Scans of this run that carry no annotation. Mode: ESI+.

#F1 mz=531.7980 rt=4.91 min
{120.079, 14%}
{126.091, 11%}
{155.081, 19%}
{167.083, 14%}
{183.112, 23%}
{183.147, 32%}
{187.076, 14%}
{187.105, 9%}
{209.090, 9%}
{211.144, 21%}
{215.140, 100%}
{217.133, 10%}
{229.070, 9%}
{229.156, 35%}
{284.126, 10%}
{294.185, 11%}
{306.144, 10%}
{312.190, 16%}
{341.191, 10%}
{391.219, 13%}
{409.249, 23%}
{496.282, 14%}

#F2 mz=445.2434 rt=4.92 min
{120.078, 7%}
{127.085, 22%}
{136.073, 86%}
{137.075, 15%}
{155.079, 40%}
{183.146, 11%}
{217.133, 57%}
{218.134, 9%}
{229.152, 100%}
{230.154, 10%}
{235.139, 39%}
{236.142, 10%}
{240.169, 6%}
{245.125, 41%}
{246.124, 6%}
{263.136, 15%}
{286.172, 34%}
{302.147, 9%}
{372.202, 7%}
{383.224, 35%}
{384.231, 8%}
{399.200, 20%}

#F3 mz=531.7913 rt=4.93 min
{98.047, 13%}
{126.088, 11%}
{167.110, 11%}
{183.117, 21%}
{183.142, 27%}
{184.099, 11%}
{185.095, 13%}
{185.155, 11%}
{213.085, 14%}
{215.136, 100%}
{257.149, 19%}
{284.118, 15%}
{285.099, 11%}
{295.183, 12%}
{308.199, 16%}
{312.193, 12%}
{313.196, 12%}
{365.214, 16%}
{389.178, 11%}
{391.226, 15%}
{392.200, 12%}
{409.238, 12%}

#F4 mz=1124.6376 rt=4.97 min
{342.187, 8%}
{344.184, 8%}
{454.235, 4%}
{455.275, 9%}
{472.246, 10%}
{473.248, 3%}
{555.344, 3%}
{583.332, 31%}
{584.336, 11%}
{585.335, 3%}
{653.414, 9%}
{654.408, 3%}
{682.407, 4%}
{781.471, 53%}
{782.474, 23%}
{783.480, 5%}
{827.448, 3%}
{926.513, 96%}
{927.517, 49%}
{928.519, 14%}
{929.527, 2%}
{1124.653, 100%}

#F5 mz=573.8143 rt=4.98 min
{171.151, 67%}
{195.114, 11%}
{199.107, 25%}
{199.143, 20%}
{217.134, 30%}
{227.104, 29%}
{229.119, 10%}
{245.128, 25%}
{342.183, 24%}
{344.181, 31%}
{425.213, 13%}
{426.219, 35%}
{426.719, 14%}
{427.273, 15%}
{455.269, 32%}
{456.270, 9%}
{472.291, 16%}
{474.743, 100%}
{475.245, 60%}
{475.749, 21%}
{486.277, 11%}
{555.336, 9%}

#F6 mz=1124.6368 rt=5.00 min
{342.179, 9%}
{344.179, 10%}
{454.225, 6%}
{455.265, 12%}
{472.240, 12%}
{472.292, 4%}
{555.330, 3%}
{583.323, 39%}
{584.325, 13%}
{585.327, 3%}
{653.404, 9%}
{654.402, 4%}
{682.395, 5%}
{781.460, 54%}
{782.465, 24%}
{783.467, 6%}
{827.432, 5%}
{829.445, 3%}
{926.498, 100%}
{927.501, 50%}
{928.504, 14%}
{1124.635, 91%}

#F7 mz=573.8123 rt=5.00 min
{171.151, 36%}
{199.107, 20%}
{199.145, 22%}
{217.137, 18%}
{227.103, 29%}
{229.120, 13%}
{245.130, 17%}
{246.137, 8%}
{292.163, 8%}
{326.170, 10%}
{342.190, 27%}
{344.181, 31%}
{425.215, 13%}
{426.222, 33%}
{426.727, 16%}
{427.273, 10%}
{455.274, 20%}
{472.299, 10%}
{474.743, 100%}
{475.248, 70%}
{475.747, 26%}
{486.277, 9%}

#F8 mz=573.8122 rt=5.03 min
{167.116, 20%}
{171.147, 78%}
{172.147, 27%}
{199.105, 60%}
{199.135, 42%}
{217.127, 32%}
{227.098, 45%}
{229.116, 22%}
{229.147, 23%}
{245.127, 49%}
{342.179, 24%}
{344.167, 34%}
{426.205, 24%}
{426.708, 33%}
{427.271, 26%}
{455.260, 24%}
{456.271, 21%}
{472.273, 25%}
{474.735, 100%}
{474.795, 35%}
{475.236, 78%}
{475.734, 24%}

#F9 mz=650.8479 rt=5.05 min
{133.060, 7%}
{136.075, 11%}
{155.080, 9%}
{173.127, 31%}
{183.146, 21%}
{201.121, 42%}
{211.141, 7%}
{213.086, 15%}
{217.130, 9%}
{230.110, 100%}
{231.115, 10%}
{235.140, 8%}
{245.123, 7%}
{246.128, 6%}
{252.129, 13%}
{261.125, 9%}
{300.189, 23%}
{337.220, 29%}
{338.216, 8%}
{365.215, 19%}
{594.313, 9%}
{609.328, 7%}

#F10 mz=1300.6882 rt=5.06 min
{230.112, 15%}
{245.136, 6%}
{300.193, 12%}
{337.210, 11%}
{365.165, 6%}
{365.212, 25%}
{440.262, 5%}
{445.162, 6%}
{463.246, 7%}
{560.320, 6%}
{594.328, 100%}
{595.334, 26%}
{596.348, 11%}
{609.328, 10%}
{609.370, 11%}
{708.442, 6%}
{838.457, 33%}
{839.453, 15%}
{1001.513, 7%}
{1002.511, 7%}
{1071.632, 15%}
{1072.604, 9%}

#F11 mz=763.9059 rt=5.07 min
{120.078, 8%}
{147.076, 19%}
{183.146, 10%}
{211.146, 9%}
{213.082, 12%}
{217.138, 10%}
{227.098, 9%}
{229.147, 8%}
{230.119, 22%}
{244.126, 100%}
{245.129, 23%}
{263.125, 11%}
{263.147, 14%}
{300.101, 9%}
{337.212, 25%}
{338.227, 9%}
{365.207, 13%}
{412.190, 9%}
{421.153, 9%}
{581.347, 11%}
{618.319, 9%}
{656.286, 8%}

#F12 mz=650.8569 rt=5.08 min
{133.057, 7%}
{136.079, 11%}
{155.081, 33%}
{169.136, 8%}
{173.128, 19%}
{174.137, 8%}
{183.153, 24%}
{201.124, 35%}
{212.106, 10%}
{213.088, 18%}
{217.133, 15%}
{229.152, 8%}
{230.117, 100%}
{231.115, 8%}
{235.151, 12%}
{240.175, 9%}
{245.119, 12%}
{252.133, 18%}
{300.192, 14%}
{337.224, 23%}
{365.219, 20%}
{594.314, 9%}

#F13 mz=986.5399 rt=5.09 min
{155.081, 8%}
{217.133, 12%}
{229.154, 8%}
{230.115, 7%}
{245.124, 13%}
{252.139, 8%}
{263.142, 9%}
{337.222, 18%}
{361.195, 7%}
{365.219, 25%}
{366.210, 7%}
{383.228, 15%}
{480.282, 100%}
{481.290, 21%}
{609.343, 13%}
{628.361, 7%}
{724.400, 52%}
{726.405, 8%}
{871.472, 11%}
{872.440, 7%}
{872.496, 8%}
{986.541, 73%}

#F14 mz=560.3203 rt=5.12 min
{101.073, 20%}
{120.082, 47%}
{126.054, 25%}
{171.148, 65%}
{195.112, 20%}
{197.132, 27%}
{198.130, 20%}
{199.111, 68%}
{199.146, 58%}
{214.139, 25%}
{217.139, 36%}
{227.103, 49%}
{229.121, 42%}
{245.128, 65%}
{326.170, 23%}
{342.178, 86%}
{344.180, 84%}
{358.211, 48%}
{427.272, 66%}
{455.272, 100%}
{472.293, 60%}
{555.338, 24%}

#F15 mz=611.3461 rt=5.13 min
{169.132, 18%}
{195.107, 6%}
{197.126, 42%}
{201.120, 6%}
{212.097, 5%}
{217.133, 7%}
{245.111, 100%}
{246.115, 14%}
{295.185, 5%}
{296.196, 24%}
{297.201, 9%}
{342.179, 17%}
{355.159, 5%}
{393.250, 7%}
{395.264, 12%}
{427.273, 12%}
{455.268, 12%}
{456.265, 5%}
{492.316, 8%}
{555.327, 8%}
{583.323, 28%}
{584.327, 9%}

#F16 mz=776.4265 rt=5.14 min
{169.130, 9%}
{197.119, 14%}
{217.134, 10%}
{230.108, 28%}
{244.128, 9%}
{245.111, 100%}
{246.115, 17%}
{331.159, 14%}
{342.168, 14%}
{355.169, 8%}
{397.230, 7%}
{430.229, 8%}
{455.255, 14%}
{472.292, 11%}
{583.319, 32%}
{584.315, 9%}
{609.332, 8%}
{626.340, 12%}
{707.422, 10%}
{708.417, 9%}
{725.408, 19%}
{726.420, 14%}

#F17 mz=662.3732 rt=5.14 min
{120.073, 11%}
{148.060, 6%}
{169.133, 6%}
{195.109, 7%}
{197.123, 7%}
{199.108, 8%}
{227.110, 9%}
{245.110, 100%}
{246.132, 6%}
{296.193, 11%}
{297.187, 6%}
{298.174, 17%}
{299.173, 7%}
{342.184, 8%}
{355.158, 5%}
{379.236, 5%}
{397.239, 16%}
{455.266, 10%}
{472.292, 10%}
{496.314, 16%}
{583.325, 21%}
{584.303, 6%}

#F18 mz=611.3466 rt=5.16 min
{120.077, 15%}
{169.129, 23%}
{171.145, 9%}
{197.131, 41%}
{201.121, 10%}
{209.098, 8%}
{212.107, 10%}
{217.135, 12%}
{242.146, 6%}
{245.114, 100%}
{246.116, 11%}
{296.196, 31%}
{342.178, 17%}
{358.208, 10%}
{367.271, 6%}
{395.261, 16%}
{396.269, 12%}
{427.271, 16%}
{455.270, 16%}
{472.288, 10%}
{492.329, 7%}
{583.323, 25%}

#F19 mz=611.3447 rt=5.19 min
{86.097, 15%}
{110.077, 10%}
{130.051, 11%}
{136.072, 11%}
{169.133, 11%}
{181.087, 11%}
{183.150, 16%}
{197.130, 36%}
{201.128, 20%}
{217.126, 11%}
{229.151, 14%}
{245.111, 100%}
{246.101, 11%}
{296.198, 30%}
{327.133, 10%}
{342.179, 12%}
{344.191, 9%}
{395.270, 19%}
{455.274, 13%}
{492.316, 9%}
{583.325, 14%}
{584.315, 10%}

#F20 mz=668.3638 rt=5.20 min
{129.104, 6%}
{195.080, 5%}
{197.118, 7%}
{211.141, 8%}
{213.087, 9%}
{226.164, 6%}
{229.150, 8%}
{244.131, 21%}
{245.130, 11%}
{341.181, 8%}
{358.159, 7%}
{421.697, 6%}
{455.213, 11%}
{473.296, 6%}
{523.588, 6%}
{540.285, 7%}
{553.235, 6%}
{578.768, 6%}
{584.291, 6%}
{622.033, 100%}
{623.030, 13%}
{623.075, 10%}

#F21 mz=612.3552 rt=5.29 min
{120.079, 42%}
{171.145, 98%}
{195.112, 37%}
{197.129, 31%}
{199.109, 72%}
{199.146, 100%}
{217.133, 27%}
{227.101, 71%}
{229.122, 49%}
{245.113, 53%}
{342.182, 56%}
{344.181, 75%}
{345.185, 31%}
{358.204, 27%}
{427.270, 32%}
{454.228, 19%}
{455.262, 42%}
{456.271, 23%}
{472.287, 24%}
{486.261, 24%}
{583.335, 86%}
{584.317, 45%}

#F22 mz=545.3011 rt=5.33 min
{116.059, 14%}
{136.075, 22%}
{136.096, 13%}
{155.079, 44%}
{173.123, 92%}
{201.123, 49%}
{211.112, 17%}
{217.131, 27%}
{229.149, 100%}
{230.120, 13%}
{240.172, 21%}
{245.128, 41%}
{261.110, 14%}
{286.161, 23%}
{286.187, 13%}
{300.189, 27%}
{325.160, 17%}
{337.219, 14%}
{383.225, 40%}
{399.207, 14%}
{412.225, 14%}
{530.301, 15%}

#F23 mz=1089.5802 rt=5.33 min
{201.125, 13%}
{229.157, 16%}
{233.126, 9%}
{261.121, 11%}
{286.180, 8%}
{300.194, 25%}
{376.187, 13%}
{383.229, 100%}
{384.231, 19%}
{454.190, 10%}
{463.246, 14%}
{530.303, 9%}
{560.300, 15%}
{600.279, 11%}
{601.259, 15%}
{627.348, 56%}
{628.345, 15%}
{707.376, 14%}
{714.354, 8%}
{790.411, 23%}
{791.406, 9%}
{1089.595, 71%}

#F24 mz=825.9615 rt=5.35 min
{169.134, 11%}
{197.126, 30%}
{227.101, 33%}
{230.114, 19%}
{245.122, 11%}
{296.192, 18%}
{331.170, 14%}
{342.183, 17%}
{344.183, 100%}
{395.264, 13%}
{430.221, 15%}
{455.268, 12%}
{527.261, 13%}
{583.286, 14%}
{583.331, 44%}
{584.328, 13%}
{608.355, 10%}
{682.398, 11%}
{707.386, 17%}
{708.416, 13%}
{725.416, 23%}
{726.426, 10%}

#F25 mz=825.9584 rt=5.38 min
{197.126, 17%}
{199.104, 11%}
{227.100, 43%}
{229.121, 15%}
{230.113, 32%}
{296.196, 20%}
{298.176, 15%}
{331.160, 17%}
{344.179, 100%}
{345.184, 16%}
{395.266, 16%}
{454.228, 11%}
{455.263, 20%}
{486.271, 12%}
{496.309, 16%}
{583.325, 49%}
{584.333, 25%}
{626.344, 21%}
{707.408, 31%}
{708.405, 11%}
{725.426, 42%}
{726.424, 18%}

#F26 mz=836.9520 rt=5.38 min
{101.073, 17%}
{119.083, 13%}
{197.128, 49%}
{199.105, 13%}
{213.087, 14%}
{227.097, 31%}
{230.110, 58%}
{296.192, 38%}
{326.203, 13%}
{344.181, 100%}
{345.179, 19%}
{455.272, 12%}
{472.296, 13%}
{527.281, 15%}
{583.330, 28%}
{584.331, 29%}
{626.335, 21%}
{671.875, 14%}
{708.402, 12%}
{725.425, 23%}
{726.417, 12%}
{836.949, 16%}

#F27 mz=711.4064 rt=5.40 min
{197.130, 14%}
{199.110, 45%}
{217.135, 10%}
{227.101, 55%}
{228.107, 15%}
{229.117, 27%}
{230.121, 15%}
{247.131, 12%}
{296.192, 12%}
{298.176, 32%}
{326.175, 16%}
{342.184, 18%}
{344.183, 100%}
{345.187, 11%}
{397.246, 40%}
{398.253, 17%}
{455.273, 16%}
{468.311, 10%}
{496.311, 34%}
{497.322, 18%}
{583.327, 51%}
{584.336, 14%}

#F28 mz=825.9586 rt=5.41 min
{197.126, 21%}
{199.108, 15%}
{217.130, 16%}
{227.103, 66%}
{230.117, 29%}
{296.200, 34%}
{331.158, 18%}
{344.181, 100%}
{345.184, 29%}
{365.225, 16%}
{397.250, 18%}
{455.260, 21%}
{472.296, 20%}
{486.268, 22%}
{555.328, 18%}
{583.322, 50%}
{584.329, 30%}
{626.365, 26%}
{627.363, 16%}
{707.403, 33%}
{725.435, 49%}
{726.439, 31%}

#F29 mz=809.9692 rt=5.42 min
{103.056, 6%}
{215.151, 6%}
{228.136, 7%}
{263.137, 59%}
{264.134, 8%}
{268.208, 5%}
{309.201, 9%}
{326.198, 7%}
{331.142, 6%}
{360.193, 100%}
{361.186, 26%}
{362.203, 5%}
{381.180, 5%}
{391.233, 5%}
{409.265, 7%}
{425.251, 5%}
{438.210, 5%}
{459.250, 10%}
{537.299, 8%}
{594.351, 6%}
{638.342, 8%}
{644.011, 11%}

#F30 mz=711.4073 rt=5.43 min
{171.104, 14%}
{199.103, 45%}
{227.098, 43%}
{229.118, 33%}
{230.114, 15%}
{245.132, 19%}
{246.126, 13%}
{280.165, 13%}
{296.178, 13%}
{298.178, 27%}
{344.180, 100%}
{345.189, 28%}
{345.711, 20%}
{397.242, 45%}
{455.252, 14%}
{468.320, 15%}
{472.280, 12%}
{496.287, 14%}
{496.315, 19%}
{555.336, 18%}
{583.317, 47%}
{622.035, 17%}

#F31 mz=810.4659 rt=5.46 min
{147.074, 6%}
{195.110, 12%}
{200.139, 7%}
{244.121, 9%}
{263.137, 43%}
{264.138, 18%}
{324.213, 6%}
{327.199, 6%}
{360.194, 100%}
{361.189, 15%}
{365.216, 9%}
{422.231, 8%}
{435.107, 6%}
{441.248, 10%}
{481.779, 6%}
{502.770, 6%}
{523.274, 6%}
{595.353, 6%}
{610.375, 7%}
{634.156, 6%}
{638.346, 13%}
{671.769, 7%}

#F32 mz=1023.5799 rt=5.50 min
{149.052, 5%}
{173.163, 5%}
{197.130, 5%}
{205.090, 5%}
{263.139, 30%}
{264.140, 7%}
{298.182, 7%}
{324.148, 6%}
{360.193, 100%}
{361.194, 17%}
{453.213, 7%}
{481.287, 5%}
{625.368, 6%}
{636.333, 12%}
{653.362, 23%}
{654.380, 5%}
{736.876, 7%}
{750.418, 5%}
{819.729, 5%}
{827.441, 6%}
{915.524, 5%}
{986.832, 5%}

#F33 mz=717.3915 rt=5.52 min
{169.133, 39%}
{195.109, 10%}
{245.112, 100%}
{246.115, 8%}
{310.137, 27%}
{342.183, 16%}
{381.209, 31%}
{382.227, 15%}
{409.210, 81%}
{410.214, 17%}
{427.274, 8%}
{455.259, 19%}
{456.264, 9%}
{480.281, 9%}
{508.282, 43%}
{509.282, 13%}
{555.337, 9%}
{556.333, 8%}
{583.321, 52%}
{584.330, 20%}
{607.357, 9%}
{608.352, 8%}

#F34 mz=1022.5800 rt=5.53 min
{126.056, 4%}
{215.137, 5%}
{263.137, 11%}
{264.135, 4%}
{296.193, 4%}
{323.132, 5%}
{340.149, 6%}
{360.188, 100%}
{361.196, 16%}
{453.239, 12%}
{455.236, 4%}
{459.269, 5%}
{497.322, 4%}
{522.265, 4%}
{620.327, 5%}
{625.367, 5%}
{636.348, 5%}
{653.365, 17%}
{654.366, 8%}
{684.197, 4%}
{729.341, 4%}
{934.537, 4%}

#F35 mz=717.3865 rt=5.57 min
{169.136, 33%}
{197.127, 16%}
{209.087, 16%}
{217.133, 19%}
{245.112, 100%}
{246.117, 16%}
{292.130, 19%}
{310.135, 19%}
{326.206, 28%}
{342.184, 30%}
{381.214, 35%}
{409.208, 57%}
{410.214, 16%}
{455.240, 14%}
{455.268, 22%}
{480.268, 14%}
{508.257, 37%}
{508.286, 36%}
{509.281, 25%}
{583.311, 54%}
{584.331, 30%}
{607.340, 15%}

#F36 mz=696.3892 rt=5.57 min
{120.079, 11%}
{200.139, 46%}
{209.103, 10%}
{217.133, 24%}
{228.129, 17%}
{245.116, 100%}
{246.113, 10%}
{308.164, 9%}
{308.199, 17%}
{342.181, 16%}
{343.183, 10%}
{355.164, 12%}
{391.233, 13%}
{409.232, 18%}
{427.262, 10%}
{455.267, 31%}
{472.288, 19%}
{486.259, 12%}
{583.324, 44%}
{584.328, 23%}
{622.045, 13%}
{638.357, 15%}

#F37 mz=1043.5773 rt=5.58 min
{148.055, 6%}
{195.108, 5%}
{245.110, 100%}
{246.117, 19%}
{308.207, 7%}
{342.182, 13%}
{343.185, 6%}
{355.161, 10%}
{373.167, 7%}
{455.257, 11%}
{472.301, 6%}
{486.261, 6%}
{555.334, 6%}
{583.322, 32%}
{584.337, 19%}
{638.331, 7%}
{682.391, 5%}
{827.424, 49%}
{828.441, 22%}
{829.405, 6%}
{865.504, 8%}
{1032.619, 12%}

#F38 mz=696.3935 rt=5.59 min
{120.081, 8%}
{183.109, 8%}
{195.115, 9%}
{197.125, 9%}
{200.135, 40%}
{217.125, 9%}
{228.134, 11%}
{245.112, 100%}
{246.114, 19%}
{308.195, 7%}
{331.156, 7%}
{342.181, 17%}
{375.242, 9%}
{409.236, 8%}
{455.264, 17%}
{456.282, 9%}
{472.280, 7%}
{537.305, 10%}
{583.326, 34%}
{584.334, 13%}
{638.356, 20%}
{639.356, 11%}

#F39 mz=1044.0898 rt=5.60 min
{148.057, 6%}
{227.102, 5%}
{245.113, 100%}
{246.118, 12%}
{247.116, 5%}
{296.195, 5%}
{342.179, 13%}
{373.165, 7%}
{455.256, 10%}
{472.289, 8%}
{555.328, 8%}
{583.328, 33%}
{584.331, 13%}
{585.326, 6%}
{638.348, 7%}
{827.434, 39%}
{828.443, 19%}
{834.466, 6%}
{865.484, 6%}
{926.524, 5%}
{1032.608, 8%}
{1033.609, 7%}

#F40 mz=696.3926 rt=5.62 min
{86.092, 12%}
{120.079, 13%}
{126.061, 11%}
{183.109, 20%}
{195.114, 11%}
{197.130, 16%}
{200.139, 38%}
{209.088, 10%}
{217.130, 22%}
{227.099, 11%}
{228.127, 15%}
{230.108, 11%}
{245.111, 100%}
{308.198, 11%}
{342.189, 18%}
{355.155, 10%}
{427.272, 11%}
{455.265, 26%}
{486.264, 12%}
{537.293, 11%}
{583.316, 32%}
{620.360, 14%}

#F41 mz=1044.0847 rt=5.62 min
{148.056, 6%}
{245.111, 100%}
{246.113, 7%}
{308.202, 6%}
{342.182, 19%}
{355.155, 7%}
{373.161, 7%}
{427.274, 6%}
{455.258, 16%}
{472.296, 7%}
{565.318, 6%}
{583.320, 41%}
{584.329, 17%}
{585.320, 7%}
{638.319, 8%}
{638.362, 10%}
{682.392, 9%}
{827.427, 42%}
{828.436, 33%}
{829.436, 13%}
{865.480, 9%}
{1032.608, 14%}

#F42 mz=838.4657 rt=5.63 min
{101.071, 8%}
{226.115, 16%}
{245.112, 100%}
{246.113, 13%}
{340.163, 9%}
{342.184, 13%}
{355.166, 8%}
{427.267, 11%}
{453.244, 17%}
{455.267, 14%}
{472.291, 7%}
{537.299, 7%}
{555.326, 7%}
{583.334, 29%}
{584.327, 9%}
{638.356, 10%}
{644.011, 7%}
{653.360, 17%}
{654.340, 7%}
{821.421, 11%}
{827.431, 19%}
{828.415, 11%}

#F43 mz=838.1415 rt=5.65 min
{217.134, 6%}
{226.114, 12%}
{245.111, 100%}
{246.116, 10%}
{296.196, 6%}
{340.164, 20%}
{342.185, 7%}
{425.259, 8%}
{427.268, 6%}
{453.246, 19%}
{455.270, 16%}
{472.293, 8%}
{555.330, 7%}
{583.329, 30%}
{584.325, 13%}
{635.354, 8%}
{636.350, 6%}
{638.335, 8%}
{653.365, 17%}
{654.373, 8%}
{760.446, 7%}
{827.426, 13%}

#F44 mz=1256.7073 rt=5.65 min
{226.120, 12%}
{245.111, 79%}
{246.112, 15%}
{340.162, 15%}
{373.176, 17%}
{453.242, 13%}
{455.270, 15%}
{456.257, 8%}
{540.281, 8%}
{583.318, 43%}
{584.325, 15%}
{635.351, 13%}
{636.341, 9%}
{653.357, 57%}
{654.367, 20%}
{827.436, 100%}
{828.424, 53%}
{829.455, 11%}
{926.491, 10%}
{926.525, 11%}
{1032.605, 10%}
{1032.631, 11%}

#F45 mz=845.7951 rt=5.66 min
{169.135, 12%}
{173.130, 16%}
{197.126, 15%}
{226.115, 12%}
{227.096, 9%}
{230.116, 11%}
{245.112, 100%}
{246.114, 10%}
{340.166, 27%}
{342.188, 18%}
{425.247, 15%}
{453.244, 19%}
{455.248, 12%}
{455.290, 10%}
{583.326, 27%}
{584.321, 9%}
{635.359, 12%}
{653.384, 19%}
{654.358, 9%}
{827.457, 9%}
{828.414, 9%}
{843.389, 44%}

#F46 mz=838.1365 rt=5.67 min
{120.081, 12%}
{197.131, 7%}
{226.115, 15%}
{245.113, 100%}
{246.114, 14%}
{340.164, 21%}
{342.173, 9%}
{358.215, 6%}
{391.229, 7%}
{427.268, 10%}
{453.242, 22%}
{455.267, 16%}
{472.292, 11%}
{486.269, 8%}
{583.333, 31%}
{584.326, 19%}
{636.334, 8%}
{638.355, 11%}
{653.364, 18%}
{654.372, 11%}
{827.441, 13%}
{828.416, 7%}

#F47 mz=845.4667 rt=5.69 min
{86.094, 9%}
{226.119, 10%}
{227.105, 10%}
{229.153, 13%}
{245.109, 100%}
{246.105, 9%}
{298.172, 11%}
{340.150, 17%}
{342.178, 16%}
{344.174, 10%}
{455.257, 17%}
{486.266, 11%}
{519.284, 12%}
{522.269, 12%}
{583.311, 33%}
{585.323, 9%}
{638.322, 12%}
{638.376, 15%}
{653.319, 9%}
{653.371, 17%}
{654.368, 11%}
{843.402, 54%}

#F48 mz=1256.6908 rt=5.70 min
{245.111, 100%}
{246.119, 14%}
{342.177, 26%}
{355.160, 22%}
{425.213, 11%}
{453.265, 12%}
{455.283, 18%}
{472.276, 18%}
{583.318, 51%}
{584.324, 30%}
{635.342, 15%}
{638.362, 18%}
{653.234, 10%}
{653.363, 41%}
{654.332, 14%}
{654.389, 14%}
{827.318, 13%}
{827.421, 98%}
{828.422, 54%}
{829.414, 24%}
{926.497, 14%}
{1032.620, 18%}

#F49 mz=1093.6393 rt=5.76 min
{199.109, 10%}
{227.102, 24%}
{229.117, 8%}
{314.191, 5%}
{326.170, 5%}
{342.182, 10%}
{344.181, 100%}
{345.183, 19%}
{427.265, 5%}
{455.250, 6%}
{472.237, 8%}
{583.327, 29%}
{584.328, 13%}
{638.346, 9%}
{865.475, 8%}
{926.501, 54%}
{927.501, 29%}
{928.490, 6%}
{933.528, 6%}
{1025.577, 6%}
{1032.589, 7%}
{1033.622, 6%}

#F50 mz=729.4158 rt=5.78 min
{169.134, 17%}
{183.110, 32%}
{195.110, 21%}
{199.107, 32%}
{200.138, 100%}
{227.101, 59%}
{228.133, 35%}
{245.123, 24%}
{308.200, 19%}
{342.180, 40%}
{344.181, 71%}
{427.271, 20%}
{455.261, 26%}
{456.269, 17%}
{472.288, 19%}
{486.269, 19%}
{537.313, 23%}
{583.327, 78%}
{584.329, 23%}
{620.344, 22%}
{638.349, 34%}
{639.351, 18%}

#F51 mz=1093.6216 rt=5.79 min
{199.106, 6%}
{227.100, 23%}
{229.115, 7%}
{247.128, 5%}
{308.198, 5%}
{342.181, 4%}
{344.181, 100%}
{345.183, 19%}
{346.185, 3%}
{454.226, 5%}
{455.251, 5%}
{472.237, 7%}
{583.322, 21%}
{584.336, 8%}
{585.331, 4%}
{682.400, 4%}
{865.480, 6%}
{926.503, 45%}
{927.504, 26%}
{928.501, 9%}
{1025.560, 4%}
{1032.609, 7%}

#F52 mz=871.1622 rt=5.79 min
{197.127, 7%}
{199.106, 13%}
{226.115, 8%}
{227.102, 28%}
{228.104, 9%}
{229.116, 12%}
{340.160, 15%}
{342.182, 14%}
{344.180, 100%}
{345.183, 14%}
{427.267, 9%}
{453.246, 28%}
{454.235, 11%}
{455.261, 19%}
{472.292, 10%}
{537.306, 8%}
{555.330, 7%}
{583.325, 57%}
{584.325, 15%}
{638.351, 14%}
{653.366, 34%}
{654.364, 12%}

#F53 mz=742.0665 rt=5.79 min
{86.098, 12%}
{141.105, 16%}
{155.115, 17%}
{183.111, 13%}
{183.148, 24%}
{195.110, 9%}
{199.105, 14%}
{200.137, 100%}
{201.140, 8%}
{211.143, 11%}
{212.100, 7%}
{227.096, 10%}
{228.133, 12%}
{409.249, 7%}
{455.262, 11%}
{474.744, 11%}
{482.721, 9%}
{666.030, 38%}
{666.358, 31%}
{666.683, 31%}
{667.026, 15%}
{667.361, 7%}

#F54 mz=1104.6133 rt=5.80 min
{200.136, 17%}
{227.102, 22%}
{228.102, 6%}
{228.133, 12%}
{308.197, 8%}
{342.180, 8%}
{344.181, 100%}
{345.184, 15%}
{455.272, 8%}
{472.239, 11%}
{537.308, 6%}
{583.322, 15%}
{638.355, 9%}
{819.469, 9%}
{926.495, 34%}
{927.499, 23%}
{990.552, 23%}
{991.044, 34%}
{991.545, 20%}
{992.051, 9%}
{1033.612, 7%}
{1104.613, 28%}

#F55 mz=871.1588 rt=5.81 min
{197.127, 8%}
{199.107, 15%}
{226.118, 12%}
{227.101, 40%}
{229.118, 11%}
{296.196, 10%}
{340.161, 21%}
{342.181, 16%}
{344.180, 100%}
{345.183, 16%}
{425.252, 9%}
{453.246, 20%}
{454.244, 8%}
{455.264, 20%}
{472.293, 9%}
{537.303, 7%}
{583.326, 51%}
{584.327, 18%}
{635.345, 11%}
{638.352, 14%}
{653.361, 30%}
{654.365, 11%}

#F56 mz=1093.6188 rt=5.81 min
{199.106, 8%}
{227.103, 22%}
{229.115, 6%}
{247.126, 6%}
{342.183, 5%}
{344.180, 100%}
{345.184, 15%}
{409.240, 4%}
{455.218, 6%}
{455.265, 4%}
{472.241, 10%}
{555.322, 4%}
{583.324, 22%}
{584.329, 10%}
{638.357, 7%}
{865.478, 6%}
{866.486, 4%}
{926.498, 48%}
{927.505, 28%}
{928.506, 8%}
{1025.569, 4%}
{1032.601, 5%}

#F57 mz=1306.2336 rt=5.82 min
{227.100, 29%}
{340.161, 10%}
{342.178, 9%}
{344.180, 100%}
{345.181, 15%}
{453.245, 15%}
{454.233, 10%}
{455.266, 14%}
{472.239, 8%}
{472.287, 8%}
{583.323, 38%}
{584.327, 15%}
{635.356, 12%}
{636.339, 7%}
{653.362, 52%}
{654.357, 15%}
{926.501, 84%}
{927.499, 53%}
{928.502, 20%}
{960.552, 6%}
{1025.564, 15%}
{1032.621, 13%}

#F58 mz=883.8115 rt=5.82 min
{173.127, 26%}
{198.120, 25%}
{199.107, 19%}
{226.118, 51%}
{227.102, 35%}
{296.195, 21%}
{323.140, 19%}
{340.159, 87%}
{341.166, 17%}
{344.181, 100%}
{345.182, 23%}
{355.166, 13%}
{425.245, 18%}
{453.247, 43%}
{454.240, 25%}
{653.365, 18%}
{816.770, 49%}
{817.103, 63%}
{817.429, 45%}
{817.773, 21%}
{818.104, 15%}
{819.107, 16%}

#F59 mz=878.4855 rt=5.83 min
{169.132, 9%}
{197.125, 10%}
{199.107, 23%}
{226.118, 16%}
{227.101, 38%}
{229.117, 9%}
{230.112, 8%}
{247.128, 9%}
{296.191, 11%}
{340.163, 18%}
{342.178, 14%}
{344.179, 100%}
{345.184, 21%}
{453.242, 26%}
{455.264, 15%}
{540.266, 8%}
{583.321, 31%}
{584.325, 11%}
{635.347, 16%}
{638.344, 18%}
{653.356, 28%}
{654.366, 12%}

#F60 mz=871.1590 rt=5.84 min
{197.127, 8%}
{199.106, 21%}
{226.117, 17%}
{227.102, 41%}
{229.114, 10%}
{296.196, 8%}
{340.162, 23%}
{342.179, 16%}
{344.180, 100%}
{345.184, 17%}
{453.246, 19%}
{455.267, 21%}
{472.289, 8%}
{545.799, 8%}
{555.330, 8%}
{583.324, 52%}
{584.328, 19%}
{635.354, 13%}
{636.347, 10%}
{638.351, 14%}
{653.364, 31%}
{654.364, 10%}

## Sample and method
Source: Staphylococcus aureus
Acquired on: impact
This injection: strain: D592; medium: RPMI + 10% LB; time: 2.25 h; method: positive polarity, MS2
Study: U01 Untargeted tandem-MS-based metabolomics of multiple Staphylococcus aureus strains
